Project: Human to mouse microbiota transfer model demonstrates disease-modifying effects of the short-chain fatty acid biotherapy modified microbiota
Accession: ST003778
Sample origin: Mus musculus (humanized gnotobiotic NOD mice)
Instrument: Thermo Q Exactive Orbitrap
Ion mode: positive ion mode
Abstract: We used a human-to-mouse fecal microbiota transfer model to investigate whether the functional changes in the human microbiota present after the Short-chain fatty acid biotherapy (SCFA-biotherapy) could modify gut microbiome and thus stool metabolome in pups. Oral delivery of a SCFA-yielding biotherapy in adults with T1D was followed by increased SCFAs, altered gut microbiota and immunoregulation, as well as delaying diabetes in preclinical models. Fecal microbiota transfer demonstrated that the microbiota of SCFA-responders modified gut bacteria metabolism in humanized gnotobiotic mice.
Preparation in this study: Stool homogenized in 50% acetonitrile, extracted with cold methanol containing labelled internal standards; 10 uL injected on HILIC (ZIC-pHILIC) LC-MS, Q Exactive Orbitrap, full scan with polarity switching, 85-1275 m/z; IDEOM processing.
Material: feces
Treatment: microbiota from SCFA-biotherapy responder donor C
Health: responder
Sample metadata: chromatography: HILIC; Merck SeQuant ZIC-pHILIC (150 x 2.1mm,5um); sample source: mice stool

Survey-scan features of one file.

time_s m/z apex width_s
767 262.0925 1.0e6 12
767 219.1344 1.0e6 44
768 375.1400 2.9e6 25
768 218.0405 2.0e6 15
768 799.1723 1.6e6 10
768 169.0282 1.2e6 11
768 298.1294 9.2e5 9
768 202.0694 2.7e6 14
768 331.1501 1.5e6 17
768 258.0865 1.4e6 16
768 133.0497 1.1e6 12
768 412.0613 1.0e6 6
769 189.0875 4.3e6 15
769 176.6031 1.7e6 15
769 211.0696 1.4e6 12
769 357.1416 1.2e6 62
769 116.0405 1.1e6 6
770 298.1151 3.9e6 19
770 397.1222 2.1e6 23
770 226.0823 1.3e6 19
770 315.1678 1.3e6 8
770 381.1660 1.1e6 12
770 300.1065 1.1e6 7
770 278.0640 1.1e6 14
770 182.0565 1.0e6 5
770 256.1293 9.6e5 13
770 353.1705 9.2e5 9
771 411.2241 3.2e6 22
771 125.0429 1.9e6 14
771 272.0757 1.0e6 12
771 285.1080 1.0e6 25
772 243.0963 3.0e6 20
772 307.1017 1.3e6 24
772 250.0923 9.5e5 12
773 215.0532 2.2e6 16
773 260.1973 2.0e6 16
773 210.1129 1.9e6 26
773 255.1459 1.7e6 21
773 248.1246 1.7e6 16
773 398.1565 1.2e6 13
773 331.1149 1.0e6 21
773 161.1004 1.0e6 36
774 160.1072 4.0e6 6
774 391.1869 2.6e6 15
774 143.0818 2.1e6 16
774 425.2400 1.7e6 16
774 329.1174 1.4e6 18
774 343.1120 1.3e6 10
774 346.1114 1.3e6 25
774 316.1514 1.3e6 15
774 210.0977 1.0e6 14
775 303.1555 1.6e6 24
775 329.0845 1.3e6 37
775 208.1815 1.1e6 17
775 476.2351 1.1e6 8
775 240.0222 9.8e5 15
775 129.1024 9.4e5 16
775 410.1663 9.0e5 16
776 192.0873 3.8e6 24
776 196.0588 3.0e6 22
776 234.9183 2.3e6 77
776 156.0770 2.2e6 20
776 227.0644 2.1e6 25
776 351.2510 1.3e6 41
776 162.9296 1.1e6 25
776 270.1091 9.7e5 24
777 174.0875 3.3e6 14
777 256.1180 2.5e6 13
777 160.1899 2.5e6 9
777 434.1669 1.1e6 15
777 276.1072 1.1e6 24
778 165.0954 1.8e6 16
778 314.1716 1.4e6 12
778 360.1656 1.2e6 7
778 355.1496 1.1e6 15
778 147.0443 1.0e6 15
778 268.1179 1.0e6 29
778 296.9186 1.0e6 45
778 128.9488 1.0e6 20
778 221.1223 1.0e6 22
778 289.0906 1.0e6 19
778 402.1509 9.9e5 9
778 268.0804 9.2e5 22
778 188.1034 2.7e6 23
778 240.0971 1.9e6 11
778 332.1940 1.6e6 15
778 147.1151 1.5e6 10
778 88.0758 1.3e6 23
778 341.1341 1.3e6 16
778 226.0456 1.2e6 15
778 285.1282 1.1e6 14
778 217.0910 9.1e5 21
779 350.0963 2.4e6 14
779 319.1623 1.7e6 20
779 155.0109 1.5e6 15
779 184.0721 1.3e6 17
779 274.9109 9.6e5 12
779 200.0933 9.4e5 18
780 364.1990 5.1e6 18
780 165.0550 5.0e6 17
780 258.1339 2.8e6 15
780 161.0923 2.4e6 17
780 330.1492 1.6e6 15
780 325.1391 1.2e6 20
780 248.0274 1.0e6 17
780 261.1291 9.9e5 9
781 308.1351 3.9e6 27
781 218.1394 2.0e6 18
781 304.1024 1.5e6 29
781 275.1361 1.5e6 15
782 146.1058 2.6e6 10
782 314.1458 1.5e6 44
782 492.1694 1.5e6 20
782 291.1394 1.3e6 19
782 367.0285 1.3e6 15
782 400.2183 1.0e6 19
782 231.1456 1.0e6 15
782 146.1655 9.8e5 15
783 192.1091 3.8e6 15
783 345.0464 3.6e6 14
783 208.1187 2.2e6 16
783 302.0871 2.0e6 26
783 203.1031 1.7e6 19
783 470.1878 1.2e6 24
783 297.1192 1.1e6 15
783 289.1521 1.0e6 11
783 231.1347 8.8e5 10
784 214.1191 2.0e6 15
784 160.0828 1.8e6 7
784 123.0444 1.4e6 17
784 353.1708 9.0e5 7
785 136.0761 3.8e6 16
785 335.1351 3.1e6 29
785 175.0583 1.4e6 15
785 300.1201 1.2e6 17
785 240.0971 1.2e6 5
785 394.1720 1.0e6 20
785 476.2363 1.0e6 9
786 277.0903 3.1e6 25
786 160.1561 1.8e6 4
786 255.1069 1.6e6 45
786 144.1023 1.2e6 15
786 343.1624 9.4e5 20
786 207.0769 8.8e5 19
787 347.1246 3.0e6 28
787 202.1080 2.9e6 20
787 330.1163 2.7e6 25
787 298.1019 2.0e6 20
787 349.1113 1.8e6 44
787 305.0849 1.1e6 84
787 183.0773 9.3e5 12
788 288.1078 4.5e6 21
788 299.1364 3.0e6 20
788 225.0368 2.1e6 17
788 260.1495 1.7e6 20
788 173.0426 1.1e6 43
788 281.1501 4.5e6 15
788 220.0822 4.2e6 17
789 282.1200 1.4e6 19
789 430.1585 1.1e6 17
789 345.1786 1.1e6 31
790 231.0980 2.8e6 71
790 336.0919 2.6e6 19
790 188.0924 1.9e6 25
790 231.1174 1.1e6 20
791 188.0359 1.5e6 19
792 413.0734 1.5e6 19
792 348.1268 1.1e6 24
792 435.0549 8.8e5 17
793 201.0876 3.4e6 36
793 228.0871 2.8e6 49
793 390.1072 2.5e6 18
793 290.1230 1.8e6 54
793 274.1886 1.6e6 15
793 296.1353 1.2e6 42
793 423.2611 1.2e6 13
793 313.1155 1.0e6 25
793 230.1389 9.3e5 9
794 408.1179 2.5e6 21
794 239.1508 1.4e6 16
794 244.1184 1.3e6 22
794 187.1084 9.9e5 18
795 172.0674 1.5e6 19
795 410.1926 9.1e5 16
796 301.1034 1.9e6 26
796 197.0908 1.6e6 23
797 287.1240 3.1e6 32
797 286.1764 1.4e6 17
797 262.0926 1.3e6 32
797 415.1718 1.3e6 22
797 180.0777 1.2e6 14
798 190.1192 2.8e6 16
798 301.1523 2.5e6 20
798 256.0934 2.1e6 25
798 362.1445 1.8e6 19
798 290.1506 1.3e6 16
798 366.0644 1.3e6 23
798 340.1876 1.0e6 21
798 203.1397 1.4e6 16
799 267.1348 2.6e6 26
800 253.1552 1.7e6 17
800 222.1342 1.4e6 17
801 380.1824 1.5e6 25
801 292.1527 1.3e6 26
801 310.1146 1.1e6 21
802 245.0640 2.3e6 31
802 374.2393 1.0e6 17
802 254.1242 9.8e5 21
802 246.1818 9.5e5 18
803 194.1031 2.8e6 27
803 186.0879 9.6e5 15
803 354.1771 8.9e5 11
804 240.1223 1.3e6 11
804 442.1440 1.2e6 17
805 281.1120 1.3e6 33
806 211.6060 1.9e6 17
806 401.2049 1.6e6 27
806 246.1343 1.3e6 25
806 399.2607 1.2e6 15
806 314.1714 1.2e6 15
806 368.0614 9.1e5 19
807 319.1508 2.3e6 22
808 332.1329 1.3e6 38
808 262.0695 1.2e6 14
808 324.1879 1.1e6 26
808 401.1671 1.0e6 41
809 211.0585 1.1e6 38
809 294.1449 1.3e6 12
809 268.1041 1.0e6 26
811 261.1282 3.2e6 35
811 407.1663 2.4e6 27
811 360.1664 1.2e6 28
811 379.1485 1.0e6 16
812 222.0978 3.2e6 44
812 296.1609 3.1e6 16
812 272.1610 2.2e6 13
812 143.0819 1.3e6 14
812 308.1201 1.2e6 14
812 361.1727 1.2e6 20
812 158.0929 1.1e6 13
812 274.1405 1.1e6 37
812 363.1881 1.0e6 13
813 228.0985 4.9e6 16
813 402.1510 1.7e6 28
813 436.2409 1.4e6 22
813 265.1287 1.3e6 12
813 187.0721 1.3e6 41
813 347.1573 1.0e6 18
814 275.1607 2.4e6 26
814 358.1615 1.1e6 17
815 247.1293 3.4e6 48
815 259.1024 3.0e6 17
815 305.1541 2.2e6 16
816 325.1757 2.3e6 16
816 326.1319 1.9e6 17
816 357.1663 1.3e6 18
816 346.1978 1.1e6 15
816 441.2354 9.7e5 21
817 271.1291 2.8e6 19
817 399.1376 1.3e6 19
817 353.1465 1.3e6 28
817 254.0777 9.8e5 38
817 325.1014 9.3e5 26
818 364.1988 4.0e6 16
818 118.0865 3.3e6 15
818 377.1555 1.5e6 20
818 397.2449 1.0e6 25
819 168.0623 1.4e6 15
820 284.1444 1.5e6 20
820 360.0705 1.3e6 20
820 341.1839 1.2e6 26
820 164.0923 3.9e6 23
820 248.1247 2.1e6 16
820 212.0415 2.0e6 17
820 168.1009 1.6e6 9
820 168.0497 1.1e6 5
820 396.1881 8.8e5 29
821 274.1042 4.0e6 51
821 168.0922 2.0e6 10
821 240.0977 1.9e6 36
821 168.0654 1.7e6 16
821 168.0577 1.2e6 6
822 112.0395 2.0e6 29
822 329.1473 1.2e6 30
822 384.2133 1.2e6 19
822 326.1712 1.1e6 19
822 162.6001 1.1e6 15
823 294.1819 1.2e6 15
823 260.0770 1.1e6 27
823 190.0594 1.0e6 8
823 335.1612 1.0e6 14
824 169.0742 2.1e6 17
824 95.0601 1.7e6 16
825 150.0765 2.3e6 18
825 344.1553 9.2e5 54
826 132.0658 3.8e6 16
826 184.0723 1.7e6 29
826 288.1211 1.3e6 25
826 307.0985 1.3e6 25
826 145.1088 1.1e6 45
827 458.1889 1.2e6 25
827 383.1204 9.7e5 19
829 205.1190 3.4e6 16
829 252.0976 1.1e6 28
829 378.1769 9.9e5 33
830 135.0556 2.9e6 34
830 122.0238 2.5e6 39
830 121.0687 1.3e6 11
830 187.1084 1.2e6 18
830 314.1365 9.2e5 24
831 324.1298 2.0e6 28
831 283.1643 1.5e6 28
831 227.1397 1.9e6 17
831 132.1022 1.8e6 15
831 242.1340 1.6e6 15
832 277.1042 1.5e6 38
833 192.0872 2.5e6 18
834 309.1815 9.1e5 14
835 417.1990 3.8e6 22
835 148.0972 3.4e6 16
835 250.1293 2.3e6 32
835 313.1761 2.0e6 20
835 274.1884 1.5e6 14
835 229.0823 1.0e6 19
835 178.1080 9.5e5 20
835 351.2287 9.0e5 17
836 316.1507 4.1e6 18
836 322.1766 4.0e6 17
836 173.0927 2.1e6 17
836 191.1033 1.3e6 16
836 403.1945 1.1e6 17
836 312.1558 1.1e6 20
836 88.0393 1.1e6 7
836 297.1082 9.4e5 7
837 244.1297 4.2e6 17
837 90.0551 4.0e6 13
837 294.1062 2.2e6 17
837 205.0690 1.8e6 16
837 177.0957 1.1e6 35
837 300.1925 8.9e5 25
838 208.6114 2.4e6 19
838 286.1765 1.8e6 16
838 217.6166 1.2e6 22
838 326.1457 1.1e6 28
838 242.0649 1.0e6 40
838 329.1315 9.6e5 15
840 373.1730 2.9e6 30
841 232.0822 2.8e6 64
842 162.1130 1.8e6 16
842 434.2256 1.5e6 27
842 226.0827 1.4e6 22
842 369.1886 1.3e6 27
842 393.1508 1.1e6 22
842 188.1036 1.3e6 22
842 390.1998 1.1e6 17
842 254.0646 1.1e6 39
843 204.0985 1.8e6 25
843 261.1450 1.5e6 26
843 246.1816 1.4e6 16
843 399.1888 1.4e6 9
843 382.1976 9.1e5 45
845 192.0662 5.1e6 25
845 292.1658 1.0e6 10
846 238.0717 4.1e6 28
846 130.0978 3.1e6 77
846 278.0641 2.8e6 28
846 178.0716 1.5e6 36
846 127.1233 1.2e6 19
846 319.1627 1.0e6 20
847 246.1090 2.4e6 24
847 210.0977 2.0e6 27
847 271.1418 1.6e6 18
847 296.1975 1.1e6 39
847 278.0878 1.1e6 30
848 276.1926 3.1e6 16
848 229.1190 1.2e6 42
848 343.1497 1.2e6 36
848 227.0646 9.8e5 11
849 209.0928 4.3e6 13
849 329.2552 9.9e5 22
850 234.0979 3.1e6 32
850 233.0639 2.8e6 21
850 215.0534 1.3e6 28
850 193.0703 9.4e5 22
851 313.1379 1.6e6 17
851 406.2195 1.5e6 26
851 294.1668 1.1e6 15
851 238.0926 1.1e6 25
851 223.0929 9.2e5 14
851 353.1715 9.1e5 19
853 327.1550 9.2e5 44
854 263.1243 4.0e6 27
854 254.1506 1.0e6 22
854 228.1084 8.9e5 27
855 321.1295 2.0e6 21
855 241.1188 1.6e6 17
855 426.1994 1.5e6 20
855 219.1346 1.2e6 21
855 423.2248 9.7e5 18
857 148.0731 1.0e6 21
